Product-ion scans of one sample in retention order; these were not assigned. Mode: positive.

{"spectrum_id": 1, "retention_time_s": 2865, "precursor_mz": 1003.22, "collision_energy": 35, "masses": [865.8300,888.5914,929.7882,975.5637,977.3960,981.8494,987.2429], "heights": [397,514,584,535,904,999,550]}

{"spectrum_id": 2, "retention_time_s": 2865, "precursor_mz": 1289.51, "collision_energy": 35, "masses": [742.4064,870.7684,898.8055,899.6290,921.6965,1002.2886,1034.7394,1045.8921,1094.0819,1094.8398,1126.9321,1127.8257,1151.6998,1152.7595,1158.9320,1187.5951,1190.2911,1200.0721,1211.9969,1217.4041,1222.1438,1223.8873,1226.4290,1230.6368,1236.5417,1237.7727,1238.8440,1240.0825,1252.1259,1254.5056,1256.0974,1260.3364,1264.9843,1265.9938,1272.3208,1273.9259], "heights": [36,144,76,31,27,49,32,76,75,337,47,38,202,34,31,125,35,25,24,88,27,47,34,31,51,61,294,55,63,37,185,999,27,27,291,28]}

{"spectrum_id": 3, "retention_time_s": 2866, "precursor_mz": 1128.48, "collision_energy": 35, "masses": [512.4354,578.6714,585.5763,607.6526,622.4258,657.7057,692.3104,706.3298,841.7290,849.4352,923.5386,949.9807,996.4025,1013.1473,1015.7444,1018.1113,1020.7411,1053.5951,1068.4015,1093.6064,1094.9318,1103.7224,1110.0243,1111.0569,1111.7118], "heights": [131,369,72,195,98,39,135,31,167,142,259,161,165,94,151,69,169,209,148,535,999,54,67,700,421]}

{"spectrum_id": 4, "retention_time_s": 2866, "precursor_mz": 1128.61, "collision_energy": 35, "masses": [579.5714,625.5954,652.4932,655.0011,668.0569,675.5809,707.4849,709.4147,732.0013,742.4700,791.5707,848.4976,862.5449,865.0347,871.1261,884.5331,898.3848,899.9048,903.3862,914.5555,921.9993,935.2522,950.0964,1022.6331,1031.2266,1069.6831,1080.9115,1081.7770,1082.7454,1086.1086,1089.0815,1094.9893,1095.8436,1099.1831,1108.3252,1109.9509], "heights": [45,75,37,52,41,34,150,54,125,87,53,35,60,108,187,31,100,55,148,48,46,69,160,201,112,212,679,197,72,346,101,999,70,515,61,35]}

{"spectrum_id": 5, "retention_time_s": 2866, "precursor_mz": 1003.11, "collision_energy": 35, "masses": [480.1907,988.2894], "heights": [729,999]}

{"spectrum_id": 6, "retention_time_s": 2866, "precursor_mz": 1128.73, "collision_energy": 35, "masses": [616.5527,633.4709,658.5613,668.3163,730.6838,742.5724,787.4197,791.8638,870.9365,894.8214,898.7114,899.6023,900.7971,907.8486,962.8290,967.3912,976.7777,998.7584,1020.1027,1020.7882,1034.8552,1044.2844,1045.6721,1060.0247,1070.0393,1073.3802,1080.6738,1081.4893,1094.9348,1095.8749,1099.4148,1100.5013,1106.3260,1108.7628,1110.2372,1113.3109], "heights": [40,45,49,30,39,78,34,59,102,45,78,68,38,35,59,41,43,70,42,50,66,120,88,61,49,111,999,129,455,59,616,300,68,150,80,98]}

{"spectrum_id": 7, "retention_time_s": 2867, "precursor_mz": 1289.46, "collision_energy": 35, "masses": [742.6076,859.7004,861.9631,870.5804,871.3842,898.7312,921.5916,1094.6191,1095.2753,1137.0376,1151.7212,1152.8293,1159.4353,1171.5568,1187.6294,1190.3727,1200.1600,1214.9634,1217.2914,1226.6892,1231.9043,1234.2413,1236.2479,1237.3207,1238.2227,1238.8894,1252.3738,1256.0703,1256.6987,1258.4031,1260.3412,1261.3840,1264.7031,1265.6875,1268.3007,1276.9863], "heights": [30,24,24,59,78,30,35,165,80,26,156,72,33,47,94,34,29,29,48,37,25,25,31,38,67,140,46,265,27,26,999,48,98,28,73,23]}

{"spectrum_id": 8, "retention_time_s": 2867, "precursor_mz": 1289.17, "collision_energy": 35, "masses": [548.0210,861.3745,870.9290,898.9478,955.2135,1037.2952,1094.9117,1095.8416,1098.5270,1135.8163,1151.7679,1153.1572,1172.1724,1174.1547,1200.8379,1205.1079,1217.3040,1218.4629,1221.6174,1226.0742,1238.6124,1247.4481,1250.0491,1253.5598,1256.2657,1257.2888,1258.0640,1260.1060,1260.9739,1264.1521,1266.0972,1268.3892,1269.5577,1270.4358,1271.1477,1272.0293], "heights": [64,56,150,40,36,40,69,78,48,118,101,83,94,62,91,171,133,151,82,54,206,45,83,115,345,36,47,999,130,41,36,96,94,177,75,159]}

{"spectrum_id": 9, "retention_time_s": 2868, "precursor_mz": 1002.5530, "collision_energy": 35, "masses": [343.0604,692.4596,926.2894,935.9719,951.6821,958.9705,963.6624,969.4434,975.9595,980.8770,984.5493,986.8286,988.0553,990.2106,990.8304], "heights": [329,374,329,346,286,354,999,414,527,292,316,893,316,508,537]}

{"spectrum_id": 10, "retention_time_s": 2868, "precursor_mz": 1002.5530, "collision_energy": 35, "masses": [626.9680,629.5408,871.2500,903.0830,905.8689,985.7678], "heights": [645,463,999,750,458,593]}

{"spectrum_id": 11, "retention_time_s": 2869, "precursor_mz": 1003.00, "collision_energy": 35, "masses": [755.4595,773.9441,870.8719,895.2197,920.8003,927.6400,955.7115,958.8639,964.6445,969.4661,985.6318,986.8062,987.6224,988.4098,991.0875], "heights": [319,227,278,512,778,264,768,458,250,269,347,358,999,488,555]}

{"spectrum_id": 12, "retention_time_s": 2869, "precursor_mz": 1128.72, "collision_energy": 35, "masses": [441.4147,534.1017,616.0764,633.7405,719.7773,736.8474,742.2452,862.0090,864.5908,870.7059,922.0697,922.7452,988.1775,1002.2965,1019.2433,1039.6823,1040.7218,1041.4668,1043.8496,1048.3571,1055.2904,1059.9261,1060.9905,1077.8208,1080.6748,1091.0865,1094.7258,1095.8027,1098.0482,1099.3359,1100.4384,1106.3046,1107.1082,1107.8674,1108.7379,1113.5090], "heights": [88,60,67,58,60,64,113,97,72,79,60,55,224,84,115,70,57,81,143,196,57,56,57,118,999,88,525,78,107,869,78,177,110,89,456,190]}

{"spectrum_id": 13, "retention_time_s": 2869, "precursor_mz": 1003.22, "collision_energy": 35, "masses": [615.9907,817.1495,821.9957,870.7437,871.5314,963.6279,983.3931,988.3284], "heights": [344,467,361,374,511,437,357,999]}

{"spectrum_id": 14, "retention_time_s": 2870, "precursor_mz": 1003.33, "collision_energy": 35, "masses": [752.6786,848.4434,967.3563,986.0742,988.4160,990.8663], "heights": [560,588,623,892,999,475]}

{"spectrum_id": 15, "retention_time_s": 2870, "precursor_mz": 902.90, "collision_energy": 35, "masses": [1707.9711,1709.0647,1869.1832,1871.0179,1876.0959,1879.8596,1885.2753,1907.0167,1921.6823,1922.7488,1925.3712,1935.6395,1937.0295,1944.1404,1947.6267,1951.0398,1953.5397,1961.2450,1962.1949,1967.2561,1970.6625,1971.8328,1974.2020,1976.7870,1979.4368,1980.2821,1982.0531,1984.6467,1985.7843,1987.0426,1989.4034,1991.6232,1994.2483,1995.1263,1998.5807,1999.8763], "heights": [181,230,70,52,999,87,88,47,56,206,230,49,348,153,102,68,65,244,209,96,176,97,193,165,249,198,273,64,688,728,624,110,136,384,245,110]}

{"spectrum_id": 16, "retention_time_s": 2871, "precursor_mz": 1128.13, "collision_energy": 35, "masses": [1084.2806,1099.2570,1107.7609,1108.7025], "heights": [698,798,999,437]}

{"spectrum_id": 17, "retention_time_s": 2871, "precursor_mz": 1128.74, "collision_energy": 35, "masses": [576.4686,731.6313,742.1478,796.1698,870.6495,873.9508,898.7659,899.8109,919.1598,927.5963,969.6373,976.9805,981.9852,1002.6299,1004.6013,1020.5074,1038.0190,1043.5061,1044.1946,1045.1492,1045.9225,1053.7035,1073.6045,1080.5476,1081.6769,1084.0411,1089.6035,1094.6154,1095.4474,1096.1069,1099.2544,1099.9529,1101.8860,1108.6057,1110.4362,1113.3115], "heights": [50,58,41,29,97,35,54,78,33,98,52,93,38,36,28,38,56,128,42,42,86,27,90,999,86,30,29,401,109,42,333,28,69,79,89,224]}

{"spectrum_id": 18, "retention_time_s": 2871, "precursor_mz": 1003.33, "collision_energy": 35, "masses": [554.1556,598.3062,618.8373,631.7114,678.7832,687.3429,707.3051,788.7894,864.5947,933.2783,960.7545,962.3135,969.6855,974.5231,975.2222,975.9615,994.1248], "heights": [67,428,524,185,127,174,373,202,89,999,216,412,413,60,223,367,516]}

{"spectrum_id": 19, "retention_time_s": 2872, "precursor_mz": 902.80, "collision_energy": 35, "masses": [752.3614,771.8957,779.9318,840.5833,854.0640,878.2321,879.8683], "heights": [524,763,500,473,483,558,999]}

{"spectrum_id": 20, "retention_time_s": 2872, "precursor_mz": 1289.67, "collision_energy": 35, "masses": [706.5111,731.2682,870.6216,871.3529,898.5931,1002.6986,1045.7916,1046.6942,1070.0895,1078.0881,1094.8146,1095.8352,1136.3160,1151.7966,1152.7732,1158.9650,1167.7599,1185.7832,1187.1147,1188.1309,1190.3030,1200.7480,1212.5028,1217.5017,1226.1886,1238.0688,1239.0610,1245.6501,1254.0110,1256.3644,1257.5773,1260.4330,1261.3828,1264.5872,1265.6407,1272.4749], "heights": [38,41,57,44,98,41,73,40,38,34,234,44,46,202,49,61,33,33,42,54,50,40,35,67,73,76,114,34,64,510,43,999,49,44,34,267]}

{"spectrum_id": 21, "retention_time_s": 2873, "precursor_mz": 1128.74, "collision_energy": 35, "masses": [467.1935,490.1475,548.0780,625.5786,723.0783,730.9618,742.4580,767.2730,882.5255,885.7461,898.7808,899.6642,922.4231,937.3398,964.5999,996.6558,1002.8496,1006.9099,1020.4536,1034.7656,1045.8304,1076.8016,1078.1394,1080.6216,1081.8650,1082.7161,1085.6748,1094.4097,1095.1785,1097.3369,1099.2976,1100.5074,1102.4913,1109.1213,1111.3877,1113.5610], "heights": [32,33,30,30,36,64,45,35,32,29,129,64,28,29,69,41,44,46,52,71,35,56,100,999,76,44,39,181,165,183,685,83,34,70,50,87]}

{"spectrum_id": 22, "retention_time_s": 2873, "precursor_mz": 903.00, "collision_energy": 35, "masses": [383.3646,693.3675,776.9067,888.1229], "heights": [796,999,913,865]}

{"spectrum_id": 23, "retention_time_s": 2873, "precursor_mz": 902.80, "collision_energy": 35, "masses": [762.4287,820.3018,821.4365,850.6232,872.6824,879.3901,883.9318,884.8917], "heights": [389,431,377,361,999,452,511,403]}

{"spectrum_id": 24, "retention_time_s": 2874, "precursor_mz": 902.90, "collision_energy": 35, "masses": [889.2420], "heights": [999]}

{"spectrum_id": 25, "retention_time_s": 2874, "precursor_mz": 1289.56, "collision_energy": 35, "masses": [593.4340,731.1512,870.8834,898.8098,921.4846,952.9144,1045.7554,1085.7533,1094.9829,1095.8105,1151.9028,1152.9526,1153.7983,1167.5280,1179.6086,1187.2841,1188.1346,1190.3772,1195.7908,1200.3019,1217.5225,1237.6841,1238.7092,1239.6813,1246.2833,1252.5601,1253.6910,1256.2201,1257.5625,1260.4165,1261.6602,1264.8867,1268.1769,1270.5302,1272.4252,1277.1217], "heights": [24,30,122,66,24,24,82,38,254,49,139,55,37,23,28,180,34,23,55,46,95,71,165,78,63,42,32,348,55,999,25,43,82,25,114,29]}

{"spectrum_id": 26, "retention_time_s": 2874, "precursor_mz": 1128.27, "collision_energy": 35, "masses": [359.1944,540.0002,605.3459,762.6384,797.4401,838.1144,869.2095,905.4982,1012.3738,1061.8186,1073.7482,1095.7563,1111.9844,1115.1113], "heights": [78,301,180,466,345,352,127,464,390,513,999,78,236,504]}

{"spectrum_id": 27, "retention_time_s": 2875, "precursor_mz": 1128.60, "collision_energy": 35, "masses": [441.4266,512.5220,515.3069,625.3961,632.7290,652.5777,683.6078,703.6432,778.5178,785.3495,833.6058,837.7382,865.4886,897.4866,898.8868,949.6842,951.3425,958.2356,978.1589,997.7202,1040.6907,1073.2969,1076.0302,1080.4727,1082.3569,1094.7140,1099.2817,1100.1704,1108.4569,1110.2563,1110.9080], "heights": [37,53,42,72,98,53,176,47,36,86,65,22,65,96,100,67,26,174,86,124,133,466,27,712,183,161,999,339,180,107,50]}

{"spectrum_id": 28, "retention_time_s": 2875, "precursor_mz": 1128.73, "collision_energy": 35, "masses": [367.2291,382.4384,548.1301,617.3015,625.4871,626.1556,742.3566,743.6353,781.4545,791.7153,864.3704,870.7355,898.6455,899.3964,944.1755,963.2532,983.1234,988.0515,1004.3625,1005.0957,1031.9701,1053.0840,1058.9705,1063.6179,1077.9044,1080.5841,1081.2305,1094.6853,1095.6404,1099.2539,1100.3098,1101.1997,1106.0930,1108.4858,1110.2371,1114.6870], "heights": [54,45,116,48,60,60,98,56,58,46,45,59,336,58,116,68,48,89,116,60,48,48,63,75,130,843,100,423,178,999,108,108,64,341,110,67]}

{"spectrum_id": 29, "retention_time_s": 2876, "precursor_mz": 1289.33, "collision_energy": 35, "masses": [757.7784,777.4959,800.6431,870.8972,923.7791,955.0946,1002.4751,1022.2008,1094.6036,1095.2957,1141.1047,1151.8815,1152.8901,1158.8354,1159.5737,1166.4280,1187.3298,1190.2795,1190.9692,1205.1721,1217.3049,1222.1770,1236.6946,1237.4895,1238.6118,1248.1136,1255.3188,1256.0552,1256.9194,1260.2523,1264.5093,1265.6890,1268.2488,1269.8285,1272.2506,1274.7178], "heights": [35,34,33,118,33,39,35,39,189,63,31,180,68,88,51,33,43,72,39,48,80,41,36,40,97,33,50,173,64,999,53,61,76,49,199,37]}

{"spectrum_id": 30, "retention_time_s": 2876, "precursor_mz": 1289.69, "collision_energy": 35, "masses": [731.0949,800.7756,870.8468,898.6367,927.5398,1045.9082,1094.8196,1095.6378,1102.4119,1127.8882,1151.6974,1152.8958,1159.4910,1171.3127,1171.9524,1186.9753,1187.6085,1190.4387,1200.4001,1201.9111,1217.7222,1220.2147,1226.2003,1237.6572,1238.6956,1239.5476,1256.2627,1257.6306,1259.4301,1260.4497,1261.7500,1265.1675,1266.0264,1268.3090,1272.3934,1273.6654], "heights": [24,45,92,48,23,73,144,49,31,22,87,52,31,48,45,29,34,29,37,21,48,23,69,72,103,101,191,92,46,999,27,25,24,29,193,35]}

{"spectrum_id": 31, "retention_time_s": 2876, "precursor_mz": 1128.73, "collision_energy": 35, "masses": [367.2743,392.8676,399.7569,511.3742,626.3794,672.9186,742.5208,743.4669,781.5933,787.5864,800.5544,801.9819,864.9060,898.6287,906.3253,920.3854,950.5273,978.6423,997.3726,1018.1812,1044.4133,1045.9797,1048.7373,1052.3671,1060.3801,1080.6667,1094.7208,1095.5444,1096.8179,1099.8279,1100.9880,1103.0536,1108.6255,1109.5967,1110.7410,1113.5516], "heights": [164,128,173,110,119,211,327,142,238,261,346,108,190,232,387,233,327,169,177,109,111,202,192,128,240,795,939,340,178,999,288,119,774,294,168,439]}

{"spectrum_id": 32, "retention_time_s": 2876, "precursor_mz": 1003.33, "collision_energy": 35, "masses": [780.0564,920.4297,985.5822,987.6318], "heights": [999,625,649,477]}

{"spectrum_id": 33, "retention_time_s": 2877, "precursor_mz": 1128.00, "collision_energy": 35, "masses": [621.9491,673.4447,701.5636,707.1397,927.8608,930.4092,943.5579,955.7124,1002.9319,1003.6265,1073.8934,1110.2635], "heights": [146,186,344,776,421,329,306,81,396,999,317,275]}

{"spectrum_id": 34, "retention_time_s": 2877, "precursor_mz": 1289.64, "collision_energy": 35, "masses": [731.1782,742.4882,743.4324,870.6753,871.4666,898.6201,1019.4380,1034.7645,1075.1465,1094.6804,1095.4932,1097.9204,1151.7380,1152.7532,1159.2125,1172.7732,1179.4369,1183.9331,1187.4460,1188.0811,1190.4597,1200.8821,1220.6749,1222.3495,1226.0920,1236.2089,1237.7595,1239.0579,1245.5240,1256.1877,1258.1312,1260.4131,1261.4431,1263.2611,1264.7942,1272.5575], "heights": [65,38,43,103,33,75,39,30,31,189,110,44,156,60,42,42,30,54,50,42,66,50,29,53,66,31,110,194,30,381,36,999,44,36,42,241]}

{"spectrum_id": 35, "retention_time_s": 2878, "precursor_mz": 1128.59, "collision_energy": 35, "masses": [426.9825,441.7495,552.3989,574.3033,576.6392,617.1506,706.0670,742.5335,760.6222,772.2946,776.8507,818.5281,832.9548,843.8345,892.3829,898.6318,917.5996,935.4468,958.3248,978.6611,983.6208,996.6605,1000.7159,1008.5958,1015.5156,1039.6150,1045.1533,1046.2587,1066.6846,1072.6650,1080.5078,1095.8330,1099.1627,1100.0587,1102.0923,1112.9189], "heights": [91,57,36,40,48,129,48,200,88,52,136,124,50,62,88,234,46,102,90,131,88,44,56,173,84,296,133,321,52,205,366,39,999,465,82,399]}

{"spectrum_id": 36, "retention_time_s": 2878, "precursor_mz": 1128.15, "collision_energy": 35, "masses": [511.4230,580.2507,672.5218,805.5011,811.0312,929.7979,960.2201,1042.4512,1050.3179,1084.9353,1089.0460], "heights": [91,134,134,381,78,33,169,24,193,999,694]}

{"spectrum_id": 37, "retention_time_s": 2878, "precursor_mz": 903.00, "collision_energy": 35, "masses": [699.0633,769.5582,872.5743,882.1506], "heights": [969,999,667,842]}

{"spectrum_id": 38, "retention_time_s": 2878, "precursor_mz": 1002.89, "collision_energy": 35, "masses": [412.7060,871.4490,895.2225,946.1056,953.1721,955.5830,963.3123,987.1052,987.9922], "heights": [296,286,315,301,334,374,710,999,477]}

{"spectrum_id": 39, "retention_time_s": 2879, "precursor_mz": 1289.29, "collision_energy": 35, "masses": [731.1902,800.4172,870.7010,898.7994,903.0159,939.0879,955.8408,1021.4546,1045.7590,1074.2377,1094.7196,1143.6125,1147.1680,1151.8408,1168.4998,1187.3197,1190.1531,1200.3710,1201.0973,1219.5337,1225.8004,1230.9548,1231.7646,1233.0499,1237.5642,1238.9146,1252.2196,1255.2910,1256.1406,1257.0579,1260.2422,1260.8438,1261.6294,1262.5773,1265.7073,1272.0530], "heights": [58,72,164,93,69,55,54,81,48,90,156,52,44,157,56,94,77,50,67,56,59,111,76,85,85,128,43,63,262,217,999,43,79,46,43,70]}

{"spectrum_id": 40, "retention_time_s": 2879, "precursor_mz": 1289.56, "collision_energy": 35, "masses": [685.5831,731.6066,742.6518,800.5781,865.6479,870.6863,898.7094,899.5382,952.7954,1019.1704,1034.1057,1035.1112,1038.0259,1046.3507,1074.3694,1094.7797,1095.7395,1136.8729,1151.9639,1152.8219,1153.8712,1171.1479,1187.1609,1190.5212,1226.3336,1236.1331,1238.7432,1253.4387,1256.2122,1257.7749,1258.8491,1260.4503,1261.7483,1264.5024,1272.3315,1273.0856], "heights": [35,30,40,55,34,161,92,42,53,38,32,47,47,52,34,378,118,36,180,46,31,39,39,97,107,146,236,68,446,34,37,999,75,33,362,45]}

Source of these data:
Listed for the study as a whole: food metagenome, blank sample
MS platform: LTQ-FT (Thermo Fisher Scientific)
Run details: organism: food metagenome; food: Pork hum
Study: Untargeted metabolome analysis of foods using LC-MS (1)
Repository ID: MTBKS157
